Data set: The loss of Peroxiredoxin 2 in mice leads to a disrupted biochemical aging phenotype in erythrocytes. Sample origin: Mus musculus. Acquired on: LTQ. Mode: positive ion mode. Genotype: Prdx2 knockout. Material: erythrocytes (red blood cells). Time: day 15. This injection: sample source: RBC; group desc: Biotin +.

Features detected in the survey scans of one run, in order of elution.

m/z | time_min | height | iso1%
286.2 | 4.14 | 1.8e4 | -
238.2 | 4.14 | 1.3e4 | -
292.2 | 4.14 | 1.0e4 | -
810.2 | 4.14 | 6.3e3 | -
421.2 | 4.14 | 6.2e3 | -
412.1 | 4.14 | 2.6e4 | -
369.3 | 4.14 | 1.2e4 | -
295.2 | 4.14 | 1.0e4 | -
335.2 | 4.14 | 1.0e4 | -
623.9 | 4.14 | 6.0e3 | 41
176.1 | 4.15 | 2.5e4 | -
410.6 | 4.15 | 2.4e4 | -
621.4 | 4.15 | 2.1e4 | 34
628.4 | 4.15 | 1.0e4 | 21
345.2 | 4.15 | 9.2e3 | -
613.0 | 4.15 | 6.4e3 | -
453.9 | 4.16 | 1.9e4 | 43
440.2 | 4.16 | 9.6e3 | -
308.1 | 4.17 | 8.3e3 | -
431.3 | 4.17 | 7.6e3 | -
456.1 | 4.17 | 6.2e3 | -
310.2 | 4.17 | 1.3e4 | -
574.8 | 4.17 | 1.2e4 | 51
477.2 | 4.17 | 8.1e3 | -
218.1 | 4.18 | 4.3e4 | -
255.1 | 4.18 | 3.1e4 | -
643.3 | 4.18 | 2.1e4 | 45
226.1 | 4.18 | 2.1e4 | -
406.6 | 4.18 | 8.1e3 | -
575.2 | 4.18 | 6.7e3 | -
634.7 | 4.18 | 6.3e3 | -
194.3 | 4.19 | 6.0e4 | -
309.2 | 4.19 | 1.2e4 | -
476.2 | 4.19 | 6.2e3 | -
453.2 | 4.19 | 6.1e3 | -
390.2 | 4.19 | 3.3e4 | -
315.2 | 4.19 | 2.1e4 | -
389.2 | 4.19 | 1.7e4 | -
128.3 | 4.19 | 1.1e4 | -
373.3 | 4.19 | 1.1e4 | -
